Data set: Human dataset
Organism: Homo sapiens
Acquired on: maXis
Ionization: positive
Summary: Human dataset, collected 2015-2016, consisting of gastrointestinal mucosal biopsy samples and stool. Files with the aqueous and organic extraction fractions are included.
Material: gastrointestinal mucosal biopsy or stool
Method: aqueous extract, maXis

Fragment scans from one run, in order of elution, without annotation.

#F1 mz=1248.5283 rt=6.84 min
1199.055 35
913.485 37
842.116 38
804.400 38
656.588 37
654.154 36
397.207 48
369.216 53
366.136 35
347.166 44
284.124 73
274.094 51
266.159 39
231.100 58
204.086 36
155.149 40
136.074 80
129.102 100
120.081 82
119.049 46
110.070 64
102.054 42

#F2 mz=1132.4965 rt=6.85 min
685.382 26
531.230 26
451.274 27
437.224 30
284.120 55
245.078 28
237.132 35
226.119 30
217.085 25
204.086 51
197.075 29
191.118 38
185.166 41
166.064 26
159.089 26
143.116 34
138.054 55
136.075 100
129.103 73
120.081 90
110.073 44
101.068 32

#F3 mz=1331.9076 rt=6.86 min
730.875 25
684.855 26
684.612 30
656.590 24
632.314 26
324.123 28
284.120 59
226.116 26
216.091 27
204.083 24
201.120 28
200.102 29
189.119 45
185.092 25
169.097 30
168.063 50
152.056 47
136.073 80
132.099 25
129.099 100
120.080 84
110.069 55

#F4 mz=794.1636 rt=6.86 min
451.261 21
284.125 19
237.126 24
235.112 20
226.153 18
213.156 17
213.084 31
211.141 18
209.102 26
186.121 20
185.087 18
183.109 22
181.103 17
169.093 17
166.058 20
159.088 28
156.073 24
136.074 57
130.062 18
129.100 100
120.078 69
110.069 53

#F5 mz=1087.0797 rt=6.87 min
833.063 20
421.182 21
353.210 20
285.144 19
284.113 20
244.088 39
240.092 19
216.092 35
209.093 24
197.042 19
187.067 27
185.161 24
168.059 29
167.031 21
166.055 22
159.089 42
144.067 21
138.053 39
136.074 48
129.100 100
120.079 54
110.067 22

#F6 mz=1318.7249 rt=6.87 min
685.101 34
684.842 29
656.585 38
654.138 27
285.120 33
284.118 87
258.102 26
245.075 27
240.142 32
205.086 27
204.082 66
200.102 36
191.111 32
168.060 29
167.079 26
159.087 31
157.131 39
138.052 61
136.072 76
129.101 34
126.053 29
120.078 100

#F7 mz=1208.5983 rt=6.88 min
685.341 23
685.092 33
656.816 30
369.206 32
366.135 36
284.114 76
274.079 24
245.069 27
244.084 27
240.128 24
226.149 23
209.096 26
204.081 39
189.122 24
185.161 25
185.090 28
168.062 32
159.089 34
138.053 100
136.072 75
129.100 51
120.079 77

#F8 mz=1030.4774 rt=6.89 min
668.310 29
574.350 46
560.227 34
475.269 45
431.189 38
376.160 32
347.217 36
344.155 32
249.115 28
246.175 28
245.120 36
245.089 53
240.132 35
233.158 30
169.093 32
159.087 94
138.054 30
136.073 37
129.099 44
121.082 40
120.078 100
110.068 45

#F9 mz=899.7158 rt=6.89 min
327.192 29
284.117 43
237.118 33
226.114 30
217.128 29
216.091 43
213.083 28
201.118 93
201.070 31
187.142 28
185.164 43
185.085 52
173.124 49
171.110 34
159.084 38
155.079 36
143.076 28
136.072 68
129.099 85
121.084 29
120.078 100
110.069 68

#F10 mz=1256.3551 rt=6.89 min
875.090 38
842.088 28
684.856 27
650.083 35
324.119 25
302.198 29
284.116 40
258.095 25
226.114 43
204.087 31
201.117 30
183.142 38
168.065 26
152.051 29
143.119 32
138.051 36
136.070 50
132.100 33
129.100 79
129.064 30
120.078 100
110.068 36

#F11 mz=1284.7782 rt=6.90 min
912.794 23
730.874 24
704.370 24
684.846 41
656.579 21
397.198 24
284.116 48
240.094 27
229.117 30
228.176 21
226.114 22
219.105 27
189.118 24
185.160 21
173.122 23
157.055 27
152.053 25
136.071 54
132.096 23
129.100 96
120.077 100
110.068 43

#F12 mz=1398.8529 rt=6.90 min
950.829 29
875.754 29
730.865 61
713.390 29
684.835 31
656.819 28
631.809 29
357.122 28
306.035 27
284.116 54
226.115 51
219.108 26
204.082 34
187.065 28
186.076 25
185.122 34
185.086 29
143.114 29
136.072 34
129.100 59
120.079 100
110.067 25

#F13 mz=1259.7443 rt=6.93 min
912.806 32
842.427 37
731.142 39
712.880 31
685.118 34
684.851 48
657.110 30
656.839 35
284.122 58
274.093 29
235.109 31
226.154 57
189.121 30
186.074 32
183.151 36
171.111 29
138.054 49
136.076 57
130.063 34
129.101 94
120.080 100
110.070 38

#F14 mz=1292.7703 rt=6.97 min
682.301 12
581.277 12
557.254 14
553.262 12
528.231 14
473.160 12
471.226 13
470.226 35
358.144 15
357.177 39
357.141 48
343.161 15
319.200 15
246.108 28
245.129 13
244.094 100
229.084 32
226.086 15
136.076 20
129.102 24
120.080 31
114.057 18

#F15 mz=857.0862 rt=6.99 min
427.189 15
288.127 22
284.128 17
275.176 17
258.126 19
252.140 16
226.159 14
213.091 30
200.144 14
187.076 14
186.129 14
185.132 26
171.116 16
160.098 19
159.094 89
155.085 29
136.078 45
132.084 14
130.067 22
129.104 100
120.083 81
110.074 19

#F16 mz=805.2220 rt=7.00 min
288.128 16
286.128 22
284.129 17
240.139 17
230.121 17
226.159 17
215.144 17
213.091 30
201.127 17
199.110 15
186.090 18
185.094 21
169.137 17
160.098 16
159.095 98
136.078 53
132.084 20
130.068 26
129.104 100
120.083 83
110.073 29
102.056 15

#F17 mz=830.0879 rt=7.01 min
460.258 13
300.161 13
284.127 15
275.174 13
258.124 16
226.160 12
213.092 32
209.102 15
199.146 14
197.132 15
186.126 14
186.092 15
185.132 17
171.153 12
171.117 14
159.094 73
136.078 43
130.107 13
130.067 28
129.104 100
120.083 82
102.058 15

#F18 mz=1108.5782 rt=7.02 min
470.235 19
407.172 24
357.188 25
357.150 35
270.117 19
254.157 28
244.100 68
231.103 19
229.090 26
216.104 32
201.127 30
200.144 24
199.079 19
197.132 20
187.075 20
186.097 23
183.116 21
159.091 37
136.079 46
129.105 100
120.084 74
110.073 29

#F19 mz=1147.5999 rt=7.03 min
809.430 29
656.367 36
649.851 38
426.248 31
357.164 35
284.137 34
226.124 40
219.153 43
213.095 37
204.095 35
159.096 34
143.120 36
141.067 30
138.059 29
137.083 30
132.106 37
130.072 29
129.106 91
120.085 100
119.052 31
110.075 32
102.057 28

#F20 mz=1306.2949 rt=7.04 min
1063.539 33
913.169 45
678.146 36
677.884 36
656.600 38
656.368 35
638.371 39
357.147 46
326.182 39
284.134 81
247.114 51
246.117 38
242.161 37
226.161 37
219.123 36
211.152 36
159.096 44
136.079 90
129.107 100
120.082 77
110.072 47
103.060 38

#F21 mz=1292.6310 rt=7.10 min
817.962 22
804.087 25
713.142 29
627.814 24
572.302 28
458.183 25
357.176 49
357.143 65
284.124 46
244.094 63
228.136 31
226.081 26
204.086 37
200.140 27
199.068 26
189.127 35
168.069 35
159.091 42
136.076 57
129.102 62
120.080 100
110.068 22

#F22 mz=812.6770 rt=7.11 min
481.243 24
368.152 21
265.120 22
263.101 21
240.133 24
237.129 36
235.104 36
233.126 23
217.102 23
216.099 28
209.098 21
201.123 63
187.074 23
183.149 24
159.092 40
136.076 91
130.064 26
129.102 100
120.080 82
110.071 38
102.054 21
101.069 21

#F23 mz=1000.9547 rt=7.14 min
428.214 35
395.154 34
325.179 42
246.091 39
244.090 38
226.122 33
216.095 36
213.090 39
211.102 37
201.119 41
169.093 33
169.056 37
159.091 100
155.116 40
155.081 36
143.118 34
136.074 85
130.067 38
129.102 98
126.059 37
120.080 69
110.069 70

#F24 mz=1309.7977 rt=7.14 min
1287.742 27
730.644 31
685.358 28
684.606 30
656.816 31
656.331 35
649.575 27
631.814 28
397.204 34
369.216 26
316.159 29
284.123 51
268.155 25
266.156 25
244.093 25
204.084 40
186.074 30
138.055 33
136.077 31
129.103 64
129.063 26
120.080 100

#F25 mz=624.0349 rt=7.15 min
622.032 100
558.018 4
540.007 17
477.991 6
393.972 5

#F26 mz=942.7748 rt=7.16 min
813.398 18
344.184 18
271.145 19
270.119 20
244.096 35
231.119 25
229.121 23
215.138 18
213.090 18
207.114 19
201.124 22
199.071 23
183.150 27
171.116 26
159.091 43
141.103 24
136.077 100
129.103 63
120.081 82
110.071 46
104.055 21
102.054 26

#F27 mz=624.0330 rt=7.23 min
622.029 100
558.017 5
540.006 14
477.987 5
393.970 4

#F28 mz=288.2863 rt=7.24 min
288.286 100
270.276 9
249.009 10
247.916 8
245.179 10
242.197 9
234.035 9
229.093 9
192.970 8
187.918 8
183.061 11
179.004 9
174.139 9
173.133 9
163.106 10
162.898 10
161.129 17
157.080 11
139.007 9
121.044 9
119.079 9
106.084 26

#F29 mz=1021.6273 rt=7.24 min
907.475 28
795.398 17
794.393 31
631.324 21
478.187 19
454.221 17
326.165 38
315.125 33
244.086 25
242.146 24
223.018 67
221.124 24
204.131 39
195.021 23
183.148 24
159.089 18
157.131 26
137.074 17
136.074 67
129.101 44
122.025 18
120.079 100

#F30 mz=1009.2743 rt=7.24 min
707.363 31
698.408 30
642.813 32
525.242 34
428.196 32
395.187 30
326.164 31
284.194 40
246.109 32
245.090 33
244.089 52
211.140 39
201.123 56
183.147 36
173.128 45
159.086 52
157.132 32
136.074 72
130.061 39
129.101 75
120.077 100
110.069 91

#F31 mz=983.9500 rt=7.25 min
765.398 23
343.165 22
258.104 25
249.124 22
244.088 34
228.131 32
226.115 23
225.094 24
211.140 29
201.120 24
197.124 21
185.132 23
185.088 24
169.094 26
159.089 49
143.118 22
136.073 66
130.064 24
129.100 100
120.079 59
110.068 25
103.055 28

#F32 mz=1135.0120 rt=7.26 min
1091.575 37
1020.547 38
907.457 35
794.379 43
548.168 31
546.174 32
525.251 31
336.057 39
326.161 89
315.122 62
244.086 63
242.143 39
223.013 89
204.129 40
195.020 40
183.144 59
138.050 33
136.072 100
129.098 93
120.078 98
114.050 36
110.067 35

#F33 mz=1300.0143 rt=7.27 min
1091.579 29
1020.531 44
908.454 29
907.465 53
794.381 66
638.339 27
631.312 38
522.117 47
497.251 30
388.248 28
326.156 29
318.046 37
317.207 55
315.121 33
258.095 33
204.129 48
183.144 39
177.027 29
169.094 27
136.071 40
129.097 52
120.076 100

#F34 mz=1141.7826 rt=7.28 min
908.464 48
907.460 42
656.823 35
526.253 42
421.172 38
326.162 61
314.109 39
292.121 34
284.188 47
284.115 39
244.080 61
223.016 47
212.137 39
211.139 39
204.127 49
201.114 36
168.058 32
143.115 31
136.073 89
129.100 69
121.082 45
120.077 100

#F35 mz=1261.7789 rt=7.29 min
1092.590 36
1091.590 39
1020.560 63
908.479 37
907.469 60
795.394 33
794.389 100
741.309 52
631.332 45
525.258 31
454.224 46
326.165 98
315.125 45
314.112 47
313.182 27
284.190 28
244.091 43
204.131 58
183.147 45
136.074 52
129.100 40
120.078 55

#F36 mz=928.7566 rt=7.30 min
907.473 31
794.394 32
631.329 25
525.258 29
454.225 35
326.168 49
315.124 51
284.191 28
244.089 50
242.146 38
240.130 23
223.018 46
211.142 28
204.132 33
185.125 26
183.147 44
171.110 24
159.088 32
157.131 40
136.073 100
129.100 80
120.079 99

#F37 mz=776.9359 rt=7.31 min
454.235 26
371.223 17
326.167 24
315.124 20
284.193 22
244.088 31
242.145 35
240.133 28
215.136 29
204.131 18
187.107 20
185.160 18
183.148 18
171.109 19
159.088 24
157.131 28
156.044 20
143.117 26
136.074 100
129.100 77
120.078 76
110.071 45

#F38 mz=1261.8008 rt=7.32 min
1092.614 37
1091.608 48
1021.570 38
1020.572 60
908.488 35
907.486 78
795.406 35
794.402 95
741.322 47
631.340 60
525.265 40
454.229 60
429.181 38
388.255 36
326.170 100
315.128 57
314.116 54
244.093 37
204.135 86
183.148 50
129.102 49
120.080 48

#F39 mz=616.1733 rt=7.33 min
616.175 100
614.179 7
559.166 4
558.165 20
557.162 42
556.180 2
555.166 4
543.143 2
499.148 2
498.149 3
213.080 2

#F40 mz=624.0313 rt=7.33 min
622.029 100
558.016 5
540.005 13
477.988 5

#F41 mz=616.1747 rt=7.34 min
616.175 100
614.178 11
559.167 5
558.164 11
557.161 49
555.163 4
498.149 4

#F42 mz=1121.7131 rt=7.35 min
1091.601 42
1021.568 29
1020.575 50
908.493 28
907.486 53
795.402 30
794.402 61
741.326 33
631.339 35
525.262 31
454.228 41
326.171 100
315.129 67
314.116 56
244.092 60
217.064 28
204.134 74
183.150 53
157.135 26
136.076 78
129.103 50
120.081 79

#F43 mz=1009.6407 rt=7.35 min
907.487 45
795.406 28
794.405 66
631.336 31
525.266 24
454.230 26
429.179 23
428.213 32
326.172 72
315.130 51
314.117 35
284.198 33
244.093 45
242.151 24
217.063 27
204.135 54
185.130 22
183.150 41
157.135 24
136.076 77
129.103 48
120.080 100

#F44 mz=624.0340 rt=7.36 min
622.029 100
558.017 6
540.005 15
477.988 5
393.972 4

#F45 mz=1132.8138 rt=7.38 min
1020.564 37
907.486 58
794.407 70
616.170 63
591.274 37
525.266 38
517.295 38
478.187 32
388.252 32
326.170 100
315.133 46
314.120 56
244.092 38
242.151 30
204.133 53
185.129 41
183.150 51
171.113 54
136.076 78
130.067 32
129.104 79
120.080 100

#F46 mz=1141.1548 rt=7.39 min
617.170 38
616.176 87
438.185 37
284.127 34
274.086 52
243.139 35
229.120 45
214.156 34
213.091 42
211.144 38
204.137 67
201.093 33
200.102 37
183.148 37
167.080 35
159.091 54
157.135 33
136.076 90
129.101 91
126.054 48
120.081 100
101.069 34

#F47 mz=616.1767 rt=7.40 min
616.177 100
614.181 9
559.168 5
558.167 19
557.164 47
555.168 4
499.154 2
498.152 4

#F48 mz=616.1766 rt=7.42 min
616.177 100
614.181 7
559.168 4
558.166 16
557.163 46
555.166 4
498.150 3

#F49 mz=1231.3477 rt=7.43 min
1231.349 41
656.594 7
617.176 12
616.174 51
615.281 5
615.169 100
614.179 5
613.171 5
597.155 5
572.183 13
571.176 20
542.128 5
499.151 7
498.195 5
284.126 9
203.106 5
189.123 6
159.089 6
136.075 6
129.102 12
120.081 10
110.074 5

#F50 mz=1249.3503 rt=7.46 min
1233.350 22
1232.357 36
1231.356 38
950.470 12
895.480 16
840.364 12
677.854 13
617.177 34
616.176 100
615.170 82
571.182 20
314.206 15
314.178 13
284.129 17
267.155 12
226.151 12
169.097 15
136.074 38
130.068 15
129.103 41
120.080 29
110.070 17

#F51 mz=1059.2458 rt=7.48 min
1013.004 35
785.392 36
755.375 42
737.714 38
676.015 43
652.341 47
651.999 40
617.177 37
616.174 94
287.142 32
235.118 30
228.131 39
201.121 31
200.140 41
200.103 81
187.107 36
186.124 49
159.091 30
136.078 47
129.102 100
120.080 74
101.068 36

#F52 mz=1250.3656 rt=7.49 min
1233.353 27
1232.355 38
1231.362 32
1041.480 17
617.178 71
616.174 100
615.167 58
555.163 19
545.296 24
479.289 22
324.135 21
216.099 17
204.084 19
199.105 20
187.111 20
169.100 24
138.058 32
136.074 28
129.103 37
120.080 31
110.070 25
103.057 21

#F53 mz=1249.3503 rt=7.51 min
1233.365 30
1232.348 38
1231.349 46
685.371 25
656.326 22
618.188 23
617.179 64
616.170 95
615.167 100
614.178 23
571.177 28
500.271 28
498.152 26
388.150 26
386.192 23
249.120 21
185.126 27
143.115 29
138.055 36
136.076 31
129.100 36
110.072 36

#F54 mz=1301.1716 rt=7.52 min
936.477 36
922.362 31
713.377 37
684.344 31
639.173 30
618.185 31
617.171 38
616.176 100
298.133 32
282.150 30
252.096 33
231.115 31
228.136 31
200.106 32
186.082 37
183.152 59
171.114 51
138.055 44
136.076 34
121.081 30
120.083 62
110.072 33

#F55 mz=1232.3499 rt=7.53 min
1232.353 39
1230.360 11
1187.556 8
618.181 14
617.175 22
616.171 100
615.169 96
614.172 9
613.173 7
571.178 33
560.149 7
498.147 9
300.152 7
272.133 7
270.191 7
213.089 16
201.096 7
189.122 10
185.090 8
143.122 7
129.102 22
120.081 15

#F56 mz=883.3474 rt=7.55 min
617.177 46
616.173 44
258.111 22
244.093 27
228.134 23
216.100 33
213.086 24
212.147 24
212.104 25
201.121 28
198.086 28
187.105 22
173.128 29
169.096 34
159.091 46
136.076 80
130.067 28
130.052 22
129.102 75
120.080 100
110.071 36
102.056 29

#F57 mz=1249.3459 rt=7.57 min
1233.375 17
1232.339 20
1231.346 19
851.435 18
618.187 16
617.181 39
616.179 100
615.170 49
397.201 17
284.118 19
229.125 22
226.121 34
204.088 22
201.122 18
201.091 21
144.065 16
143.119 18
138.053 28
136.074 19
129.103 36
120.080 58
110.072 25

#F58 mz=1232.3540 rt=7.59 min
1232.349 21
1230.342 9
678.364 9
617.166 23
616.174 56
615.167 100
598.152 11
572.176 20
571.186 17
498.149 19
284.121 9
235.108 10
204.087 12
167.081 9
159.092 17
157.137 10
138.055 10
129.103 34
120.082 26
110.072 10
104.054 10
101.069 12

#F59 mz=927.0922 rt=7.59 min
617.178 21
616.175 28
326.174 20
269.150 19
243.139 20
242.150 22
240.136 25
233.164 20
231.105 19
217.135 24
201.124 21
200.103 36
185.162 22
183.112 22
171.108 21
169.136 17
159.093 37
157.134 18
136.076 61
129.103 100
121.083 18
120.080 57

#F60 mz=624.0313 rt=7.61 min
622.029 100
558.016 6
540.005 15
477.988 6
475.993 5
455.988 4
393.968 5
